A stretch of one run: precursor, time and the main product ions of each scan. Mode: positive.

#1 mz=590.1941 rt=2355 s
m/z 573.5370|1000; 572.9333|780; 572.0332|534; 555.7040|99; 543.2427|102; 532.5727|145; 531.5059|125; 530.5242|101; 529.5687|220; 506.3767|126; 447.2018|105; 441.3626|119; 357.4134|157; 307.2469|113

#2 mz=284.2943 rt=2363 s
m/z 268.1436|37; 267.2498|1000; 266.2425|126; 249.2344|454; 247.2258|47; 171.1590|23; 150.1723|24; 143.0401|29; 137.0861|22

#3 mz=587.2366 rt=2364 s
m/z 571.8918|23; 570.3616|1000; 569.4899|450; 551.4073|24; 543.2176|32; 527.1273|23; 503.0380|53; 501.9939|42; 342.0613|55; 341.0697|57; 340.0408|45; 306.7761|23; 212.1826|20; 211.1803|178

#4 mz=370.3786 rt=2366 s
m/z 353.3602|286; 353.0388|27; 343.3777|33; 329.0077|35; 310.9970|53; 268.9498|80; 230.1246|23; 196.0394|50; 195.0359|1000; 185.0363|25; 129.0546|44; 128.9531|36; 116.9676|159; 111.0435|39

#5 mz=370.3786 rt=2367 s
m/z 355.0841|407; 354.4015|135; 353.3374|1000; 343.4188|154; 328.9259|265; 313.1615|63; 300.7914|56; 288.9907|53; 287.0728|70; 283.2936|91; 259.1725|323; 241.2079|106; 195.0585|119; 147.0676|71

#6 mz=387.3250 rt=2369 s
m/z 369.3879|109; 331.2375|74; 329.1572|23; 327.2374|26; 220.0213|22; 219.1243|97; 202.0762|101; 201.0594|1000; 173.0219|92; 149.1097|28

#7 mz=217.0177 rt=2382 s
m/z 199.1806|1000; 189.2081|70; 182.9543|77; 175.1791|171; 173.0407|903; 158.0200|56; 157.1071|574; 154.9998|793; 135.0528|67; 133.0226|111; 130.0018|66; 129.0534|110; 115.0795|44; 111.1144|54

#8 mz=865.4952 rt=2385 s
m/z 856.9958|29; 848.7538|32; 847.6228|81; 805.7775|26; 579.5171|34; 541.4737|21; 527.2969|25; 510.4070|198; 509.2758|1000; 464.3785|51; 463.2827|464

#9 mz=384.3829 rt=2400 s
m/z 367.3275|194; 366.3596|1000; 348.2993|43; 342.3900|51; 340.1794|39; 338.4121|52; 324.3524|86; 311.2525|45; 293.3169|58; 241.1944|45; 175.1042|52; 147.1399|39; 130.9940|37; 103.0387|55

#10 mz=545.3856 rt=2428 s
m/z 536.5095|198; 528.3765|519; 527.4693|1000; 514.4654|103; 510.6835|202; 509.9922|421; 501.3469|238; 500.4208|129; 490.1940|109; 489.3425|145; 488.4619|111; 486.9920|138; 485.3593|135; 457.3240|118

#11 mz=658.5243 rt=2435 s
m/z 641.5405|34; 640.7320|28; 630.6262|91; 547.4847|28; 546.4541|1000; 475.4659|559; 363.2629|38; 137.9719|45

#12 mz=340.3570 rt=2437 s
m/z 323.3067|84; 322.2074|85; 296.3631|108; 286.2754|720; 285.2858|147; 268.2417|1000; 267.2414|287; 266.2885|130; 250.2292|115; 248.2799|66; 151.1643|56; 138.1470|62; 123.1048|61; 97.1246|104

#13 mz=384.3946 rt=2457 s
m/z 367.2731|247; 366.3761|829; 342.3543|64; 337.2255|80; 326.3351|50; 324.3410|90; 323.3622|1000; 311.3185|81; 293.2545|75; 145.1330|54; 133.0493|56; 131.0181|95; 102.9575|107; 93.0239|56

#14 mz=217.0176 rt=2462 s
m/z 199.0672|1000; 189.1637|148; 175.1295|262; 173.1237|698; 161.0874|39; 159.0415|71; 157.9728|58; 157.1116|468; 155.1090|991; 129.9399|125; 129.1018|43; 121.0799|72; 115.0148|29; 111.0422|149

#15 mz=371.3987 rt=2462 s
m/z 371.4015|145; 355.0690|39; 353.0435|35; 329.0064|92; 310.9960|76; 268.9485|78; 196.0388|65; 195.0357|1000; 129.0540|34; 118.9825|23; 116.9678|125; 111.0442|25

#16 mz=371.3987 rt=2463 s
m/z 356.2000|190; 355.1411|1000; 354.2836|192; 353.2821|493; 329.0694|836; 311.2001|101; 299.3102|73; 295.1460|99; 287.1062|97; 259.2058|500; 240.9370|103; 195.1110|95; 129.0128|119; 111.0793|96

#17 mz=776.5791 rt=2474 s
m/z 758.6505|717; 740.9398|22; 591.6060|110; 577.5474|49; 522.4277|25; 421.3640|31; 183.9570|1000

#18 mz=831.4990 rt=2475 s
m/z 813.5785|33; 772.6196|35; 589.6245|64; 571.5014|245; 549.5273|283; 282.9642|1000; 264.9905|24

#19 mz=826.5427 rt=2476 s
m/z 826.5365|1000; 808.6030|244; 767.7278|136; 766.8027|73; 763.8804|66; 741.6826|445; 739.5336|90; 738.4459|62; 725.6056|184; 641.7932|70; 627.6403|969; 608.3723|154; 605.6714|87; 488.3098|61

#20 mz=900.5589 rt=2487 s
m/z 883.3904|396; 882.6960|472; 856.5912|216; 852.0731|253; 841.6812|673; 840.6079|1000; 839.9252|426; 816.5474|355; 815.7330|997; 814.5698|332; 715.7179|450; 706.7593|411; 573.6373|303; 287.0807|523

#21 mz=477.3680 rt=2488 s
m/z 469.0634|93; 460.4455|391; 459.4401|1000; 445.4177|127; 441.5346|104; 432.6765|55; 431.3938|76; 417.3137|101; 415.4319|66; 353.2628|62; 239.1935|61; 223.0649|54; 169.1557|57; 150.9684|56

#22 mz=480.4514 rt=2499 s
m/z 463.3378|1000; 462.4262|671; 445.4920|64; 436.2847|66; 435.4596|964; 434.4522|581; 427.3976|63; 421.3250|209; 420.4332|97; 417.3662|65; 396.1920|80; 383.3318|68; 339.3858|152; 193.0307|70

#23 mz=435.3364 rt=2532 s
m/z 417.3947|1000; 377.3868|431; 322.8625|455; 294.2359|286; 291.1374|669; 290.1700|569; 289.3538|309; 277.1269|383; 276.1484|504; 275.0745|377; 142.0779|291; 141.0458|547; 128.0189|320; 127.0408|629

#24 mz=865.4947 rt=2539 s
m/z 865.4948|1000; 583.2378|10; 561.2628|5; 537.2552|12; 527.2134|141; 509.2032|222; 481.2290|117; 463.2189|130; 373.2107|17; 198.9746|11; 176.9921|24; 142.9476|10; 124.9373|20

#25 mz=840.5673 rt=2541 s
m/z 823.6331|289; 822.6713|379; 782.6157|190; 781.7502|125; 780.6518|171; 766.5124|592; 755.7791|139; 739.7178|120; 655.7378|1000; 641.5792|345; 548.4786|139; 526.8030|126; 485.2757|838; 463.3326|203

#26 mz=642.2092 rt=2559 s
m/z 625.5151|161; 624.4019|148; 607.4216|55; 593.2272|1000; 592.5377|140; 581.9219|38; 577.2328|64; 557.4894|71; 445.2083|299; 371.0587|461; 369.4439|32; 355.0766|458; 314.3565|37; 223.0721|122

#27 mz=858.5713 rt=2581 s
m/z 849.9830|30; 746.3105|31; 576.5031|247; 520.5813|27; 435.9973|28; 394.9576|31; 284.0219|151; 283.0185|1000; 265.0070|43; 184.0731|448; 124.9984|37; 97.1000|28; 96.9350|26; 96.9132|25

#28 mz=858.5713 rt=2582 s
m/z 841.7863|63; 841.0032|94; 800.7058|62; 799.6303|133; 798.6948|64; 673.6720|88; 598.6530|339; 597.6129|94; 576.5801|426; 575.7429|79; 284.0126|285; 282.9630|1000; 184.9858|61; 184.0567|107

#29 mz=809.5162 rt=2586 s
m/z 624.4861|65; 415.1414|44; 331.7287|46; 328.2794|53; 283.0588|51; 277.2479|46; 205.7579|51; 184.0730|1000; 180.1816|41; 119.9745|47

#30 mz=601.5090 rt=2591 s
m/z 584.5259|42; 583.5395|57; 555.7640|27; 369.4443|24; 345.3693|27; 315.2579|665; 314.2661|1000; 313.3305|687; 271.3145|47; 270.2340|43; 269.1557|99; 204.0846|47; 203.0891|28; 142.9960|27

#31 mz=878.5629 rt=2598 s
m/z 861.8004|47; 860.7616|161; 853.6672|188; 848.1990|97; 836.7399|97; 835.0176|134; 819.9471|48; 818.5193|142; 793.7768|94; 791.5058|82; 695.6400|51; 623.6303|140; 618.6805|47; 287.0641|1000

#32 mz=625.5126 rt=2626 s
m/z 607.5754|76; 569.4767|58; 393.1608|48; 387.2056|111; 369.3226|106; 341.2941|46; 339.2456|1000; 313.2904|182; 269.2278|64; 221.0979|51; 203.0766|51; 201.1924|56; 199.1747|72; 145.0436|74

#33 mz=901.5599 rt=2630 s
m/z 874.1722|80; 817.4973|1000; 463.2093|61; 436.9029|67; 405.6558|54; 364.9855|58; 308.9719|109; 304.9997|126; 286.9903|930; 268.9784|95; 256.7629|52; 250.8438|58; 158.8066|51; 144.0370|58

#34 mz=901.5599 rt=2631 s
m/z 885.7462|58; 884.8260|58; 871.2297|23; 842.8465|21; 817.6098|277; 782.8318|30; 740.7293|28; 647.4235|62; 639.6928|74; 470.5447|77; 469.3447|50; 456.3835|39; 455.4595|52; 286.9585|1000

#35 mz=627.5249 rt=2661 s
m/z 610.4979|28; 609.5268|30; 341.2724|320; 340.2667|381; 339.2589|200; 315.2230|26; 314.3339|1000; 271.2678|36; 270.3220|43; 269.1817|28; 204.2112|27; 203.1862|31

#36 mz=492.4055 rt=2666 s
m/z 476.4283|59; 475.5008|156; 457.3683|22; 448.3965|1000; 437.3215|26; 433.4594|24

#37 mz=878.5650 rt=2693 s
m/z 861.6764|151; 860.8259|847; 834.8640|114; 819.8715|259; 793.4815|156; 792.6367|99; 791.6604|235; 623.4789|140; 618.6184|271; 599.5651|117; 579.6336|104; 459.5099|95; 287.0412|1000; 281.3325|94

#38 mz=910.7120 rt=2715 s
m/z 901.6476|133; 893.7531|246; 892.5314|327; 850.7188|176; 844.8871|341; 812.2706|147; 793.5594|172; 651.8563|300; 650.7143|775; 649.5851|1000; 648.6096|469; 285.0482|125; 284.0201|267; 283.0319|565

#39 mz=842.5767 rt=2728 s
m/z 824.7894|445; 800.3248|156; 784.7234|251; 782.9884|234; 744.8397|204; 695.8243|142; 680.6061|926; 662.6264|269; 560.2955|160; 518.5563|759; 500.6003|1000; 487.3425|170; 449.3941|133; 262.3266|561

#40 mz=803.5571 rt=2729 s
m/z 221.1805|167; 220.1775|854; 219.1740|1000; 184.0730|206

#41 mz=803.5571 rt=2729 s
m/z 786.3514|587; 784.9757|79; 730.5479|95; 729.7668|53; 562.3334|25; 561.3403|27; 221.0970|174; 220.1203|727; 219.1319|1000; 204.0811|42; 203.0619|47

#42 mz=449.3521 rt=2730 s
m/z 301.8208|52; 270.9497|49; 231.1754|51; 182.9177|51; 151.0280|270; 150.0266|733; 149.0230|1000; 129.0978|47; 109.1011|87; 99.9190|48

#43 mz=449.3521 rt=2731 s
m/z 431.4395|149; 309.2022|617; 308.2104|438; 307.1608|157; 291.1741|773; 290.2215|807; 289.1956|407; 143.0823|174; 142.0669|708; 141.0824|1000; 100.0713|100; 99.0512|281; 86.0612|154; 85.0891|349

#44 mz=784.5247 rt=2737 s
m/z 599.4982|71; 347.1801|74; 346.1751|84; 340.2929|87; 339.2887|80; 325.2726|77; 313.2724|131; 261.1677|62; 260.1641|105; 220.1776|290; 219.1740|502; 203.1429|109; 184.0731|1000; 120.9657|96

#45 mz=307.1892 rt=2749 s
m/z 290.3007|23; 289.1982|210; 166.9314|337; 148.9662|1000; 141.0082|192; 99.0581|80; 85.0235|194; 71.0738|99; 56.9686|30

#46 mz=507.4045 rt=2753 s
m/z 489.4617|1000; 392.9671|619; 366.9522|641; 296.2635|635; 290.7009|658; 222.0733|684; 221.2612|655; 204.8074|728; 136.8597|831; 107.0490|675; 98.9986|666

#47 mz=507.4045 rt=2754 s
m/z 490.5140|273; 489.5363|1000; 478.1643|74; 471.4424|77; 465.4915|69; 461.4396|60; 451.4745|83; 450.0413|88; 448.4598|71; 447.5233|171; 437.4200|62; 409.3973|99; 253.1304|106; 225.1114|90

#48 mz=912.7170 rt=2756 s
m/z 895.7845|526; 894.8589|848; 853.0685|206; 826.6415|218; 794.7927|361; 793.5453|993; 751.4350|204; 652.8192|799; 651.7006|215; 650.9193|281; 632.2432|803; 466.3716|245; 286.8995|1000; 282.9480|204

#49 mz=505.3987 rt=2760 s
m/z 495.7387|94; 490.2616|98; 488.4388|132; 487.4613|1000; 459.2881|192; 455.4467|69; 433.4114|183; 430.0805|139; 427.4581|92; 417.5067|74; 411.2664|72; 333.2271|112; 318.3197|153; 239.8065|102

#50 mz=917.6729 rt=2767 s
m/z 471.3450|537; 470.3441|1000; 469.3286|514

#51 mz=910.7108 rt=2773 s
m/z 893.5405|196; 851.9312|438; 826.6249|442; 806.5967|235; 711.8127|210; 700.6867|493; 651.6713|1000; 650.6504|553; 649.7021|367; 648.6403|554; 629.5074|194; 549.3615|223; 369.3143|294; 283.0475|225

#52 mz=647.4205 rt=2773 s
m/z 647.4218|671; 591.3589|1000; 535.2968|714; 479.2342|102

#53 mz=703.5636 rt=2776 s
m/z 685.5361|154; 644.4691|33; 185.9427|131; 184.9560|294; 183.9620|1000

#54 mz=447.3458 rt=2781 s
m/z 307.1563|222; 289.0648|1000; 148.8862|27; 141.0230|755; 99.1111|156; 85.0416|195

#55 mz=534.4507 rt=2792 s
m/z 479.2343|1000; 423.1693|244; 401.7944|41; 280.2626|135; 262.2526|434; 250.2511|106; 182.8119|48; 127.9423|47

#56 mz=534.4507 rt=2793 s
m/z 518.6763|78; 517.4464|293; 516.4788|1000; 504.6735|78; 498.9124|51; 479.3270|750; 474.4949|40; 450.4767|51; 447.4528|95; 423.2558|78; 324.2136|43; 323.2456|41; 280.3375|51; 252.1982|70

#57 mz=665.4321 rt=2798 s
m/z 647.4211|566; 591.6022|29; 591.3591|396; 553.3020|114; 541.4776|1000; 540.4721|60; 535.2958|250; 501.4865|41; 497.2425|183; 495.2629|52; 479.2357|104; 439.2047|46; 184.0721|48; 146.9816|182

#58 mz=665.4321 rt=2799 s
m/z 647.5280|1000; 609.4601|356; 591.4633|88; 541.5749|159

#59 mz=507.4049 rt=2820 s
m/z 502.1442|48; 489.5417|1000; 488.1065|73; 464.4636|38; 462.5386|185; 461.7149|140; 451.8551|58; 447.5473|123; 435.4578|65; 409.4526|55; 396.4269|42; 353.2582|42; 295.2770|43; 225.0693|89

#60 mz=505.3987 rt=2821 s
m/z 496.9003|294; 488.3234|83; 487.4800|1000; 486.2257|138; 460.4319|131; 447.3670|236; 434.4405|218; 429.4616|186; 417.5107|79; 407.3267|94; 401.3523|122; 369.3549|76; 219.1680|132; 137.0339|74

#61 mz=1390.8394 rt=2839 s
m/z 1358.5648|744; 1354.0793|370; 1174.6448|528; 1146.5151|359; 848.4647|276; 835.7161|506; 726.6358|341; 536.6974|236; 521.6205|1000

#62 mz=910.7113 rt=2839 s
m/z 705.9644|60; 688.9017|58; 628.5397|110; 594.7449|63; 471.0160|59; 469.4825|56; 400.4057|65; 309.8201|57; 284.0223|196; 283.2645|139; 283.0186|1000; 265.0103|73

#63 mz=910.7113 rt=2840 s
m/z 902.1441|115; 894.1835|103; 892.9521|217; 851.5234|70; 668.7567|97; 651.6165|131; 650.6555|1000; 649.6247|289; 648.6392|117; 604.7830|83; 551.4907|69; 284.9509|73; 284.0922|127; 283.1373|738

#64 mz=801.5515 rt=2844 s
m/z 771.5412|24; 618.4550|194; 541.3393|21; 513.7407|24; 219.1740|1000; 185.0764|36; 184.0731|467; 166.9793|22; 146.9813|132

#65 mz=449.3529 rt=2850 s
m/z 449.3563|427; 298.9004|57; 275.8195|46; 253.0674|58; 151.0277|229; 150.0268|732; 149.0231|1000; 123.1164|101; 97.1218|48; 95.8714|41

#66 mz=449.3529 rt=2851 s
m/z 431.4218|206; 309.2120|185; 308.1931|124; 291.1457|1000; 290.1637|961; 289.1578|378; 148.9793|77; 143.1085|168; 142.0706|520; 141.0589|721; 100.1335|105; 99.0757|219; 86.0521|104; 85.0206|218

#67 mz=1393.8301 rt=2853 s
m/z 1375.9769|910; 1375.1749|749; 1333.9401|685; 1323.9943|976; 1271.0377|595; 1246.8101|378; 1229.8706|1000; 1220.7312|495; 1045.0061|529; 951.5029|594; 874.2825|522; 769.7218|451; 706.5554|423; 668.5455|401

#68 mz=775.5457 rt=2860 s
m/z 590.5308|28; 576.5082|26; 479.5262|22; 478.4535|25; 447.2530|21; 413.0319|23; 399.4784|27; 343.2833|21; 339.2881|102; 294.7150|24; 185.0765|135; 184.0731|1000; 164.8178|22; 124.9994|30

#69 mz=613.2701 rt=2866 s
m/z 596.2036|1000; 594.9276|48; 340.0285|222; 327.3100|308; 269.2618|21; 239.2856|383

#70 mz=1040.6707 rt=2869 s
m/z 1023.6949|117; 1022.6793|1000; 1005.8493|24; 994.8558|23; 980.8054|33; 878.7022|115; 860.7283|188; 854.7894|20; 798.6792|32; 716.7799|21; 698.6995|43; 554.4628|27; 536.6066|304; 518.4511|30

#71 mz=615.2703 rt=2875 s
m/z 607.0712|26; 598.2001|1000; 596.9719|95; 342.0898|94; 341.1192|32; 339.9807|47; 329.3999|67; 328.3065|277; 327.3338|196; 269.2865|23; 240.2825|84; 239.2218|214; 204.1838|20

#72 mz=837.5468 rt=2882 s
m/z 820.6799|34; 819.6729|465; 793.7496|33; 778.1357|37; 763.5394|151; 739.7024|36; 652.6411|1000; 651.7490|148; 577.6230|77; 499.3252|285; 481.1584|53; 401.2159|75; 345.0971|45; 184.0962|43

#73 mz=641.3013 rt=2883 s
m/z 624.6356|396; 623.6046|563; 621.5786|85; 585.4459|1000; 583.5619|126; 581.5565|199; 578.6360|184; 546.9699|115; 542.4742|147; 517.5963|484; 483.5211|111; 479.4038|79; 355.3271|132; 341.3707|82

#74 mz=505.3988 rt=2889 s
m/z 499.9020|107; 497.1257|127; 496.3643|56; 488.6628|335; 487.5122|1000; 463.1763|53; 460.5001|66; 445.3576|83; 404.3983|88; 391.4613|59; 365.4051|52; 351.3748|71; 339.4021|80; 283.0486|53

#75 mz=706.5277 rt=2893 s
m/z 706.5305|27; 186.0775|101; 185.0767|228; 184.0731|1000

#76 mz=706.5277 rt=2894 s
m/z 688.6200|39; 185.9835|118; 184.9670|265; 183.9671|1000

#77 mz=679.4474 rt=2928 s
m/z 661.4375|43; 623.3854|169; 605.3743|59; 567.3227|674; 551.3278|92; 549.3118|74; 511.2601|1000; 495.2650|295; 493.2497|82; 455.1972|93; 439.2025|204; 383.1400|25; 185.0766|137; 184.0731|859

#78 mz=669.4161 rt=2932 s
m/z 652.5632|562; 651.5674|1000; 650.6818|159; 634.9418|98; 624.4377|110; 611.5435|647; 606.5607|157; 593.4956|115; 512.4071|136; 493.2420|92; 346.1758|91; 311.2218|114; 295.2982|92; 243.0819|90

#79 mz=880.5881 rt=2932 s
m/z 782.5864|59; 757.1093|61; 337.9078|75; 310.1838|61; 286.9900|356; 185.0769|93; 184.0730|1000; 113.0487|58; 100.8592|62; 91.8653|61

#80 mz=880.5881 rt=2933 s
m/z 863.6099|73; 862.8134|188; 846.7709|24; 822.7509|27; 821.8445|67; 639.6906|39; 625.3938|95; 621.6830|38; 611.6140|36; 599.4545|61; 577.6354|34; 556.6673|47; 463.2097|36; 286.9537|1000

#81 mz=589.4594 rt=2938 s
m/z 572.5935|150; 571.6080|381; 570.8163|86; 554.6143|84; 553.6164|77; 544.6021|51; 531.3931|739; 529.3297|49; 515.4280|54; 501.4492|43; 327.2946|496; 319.2484|63; 313.2409|1000; 259.1876|79

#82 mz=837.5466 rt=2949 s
m/z 820.6102|64; 819.7055|582; 761.8677|32; 696.6790|75; 652.6638|1000; 651.6977|205; 632.7779|29; 625.8115|37; 582.4960|31; 577.7450|152; 506.2620|38; 499.4998|62; 383.3920|30; 184.0439|92

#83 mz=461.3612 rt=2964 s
m/z 443.4298|31; 321.2184|264; 307.1613|275; 303.1259|993; 289.0702|1000; 166.9451|22; 155.0486|582; 148.9030|84; 141.0539|601; 113.0188|89; 99.0220|291; 85.0246|282; 83.0432|37

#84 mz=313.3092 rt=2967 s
m/z 293.3240|403; 271.2499|344; 257.2581|684; 243.2097|976; 229.2159|1000; 215.1653|979; 201.1571|817; 187.1611|600; 177.1429|361; 173.1341|341; 117.0311|279; 103.0010|612; 89.0311|392; 85.0541|331

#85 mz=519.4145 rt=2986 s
m/z 502.4038|191; 501.4615|1000; 486.6591|33; 483.4673|51; 477.4493|71; 475.4071|32; 474.4025|85; 463.2589|59; 461.4571|76; 459.3844|93; 445.3423|34; 357.3752|36; 351.2493|34; 341.2853|34

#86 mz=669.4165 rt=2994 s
m/z 651.6854|383; 650.8093|63; 627.7100|50; 615.6788|45; 611.4355|1000; 609.5423|116; 593.4451|125; 571.5538|45; 567.6600|46; 545.5350|59; 523.5106|49; 513.4621|42; 347.1449|50; 295.3161|137

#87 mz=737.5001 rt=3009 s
m/z 639.4400|1000; 605.3782|58; 549.3087|113; 507.9672|48; 493.2370|64; 345.1843|175; 327.1737|705; 317.1530|101; 299.1794|201; 299.1421|314; 271.1478|105; 185.0766|130; 184.0731|709; 136.1637|43

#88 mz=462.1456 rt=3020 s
m/z 430.0887|370; 398.2240|42; 360.0283|842; 359.0285|190; 342.0175|1000; 341.0174|391; 219.0295|32; 201.8700|34; 149.0447|210; 147.8763|39; 147.0653|100; 128.0871|36; 98.0494|35

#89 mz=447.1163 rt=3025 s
m/z 431.0905|80; 361.0254|776; 360.0288|110; 359.0269|102; 344.9994|36; 343.0150|1000; 342.0178|177; 341.0183|152; 227.0380|36; 225.0420|41; 151.0410|95; 149.0446|230; 149.0230|429; 147.0652|96

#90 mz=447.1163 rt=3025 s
m/z 431.1203|1000; 430.3669|38; 343.0296|32; 307.1961|63; 289.0977|196; 141.0420|153; 99.0477|31; 85.0119|35

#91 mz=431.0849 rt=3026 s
m/z 361.0091|130; 359.1305|20; 343.9958|69; 343.0378|1000; 342.0701|141; 341.0487|142; 320.9549|26

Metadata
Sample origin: Homo sapiens
MS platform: LTQ Orbitrap Velos
Sample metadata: time: 18 hours; material: Calu-3 2B4 cells; method: lipidomics, positive mode; treatment: mock infection
Data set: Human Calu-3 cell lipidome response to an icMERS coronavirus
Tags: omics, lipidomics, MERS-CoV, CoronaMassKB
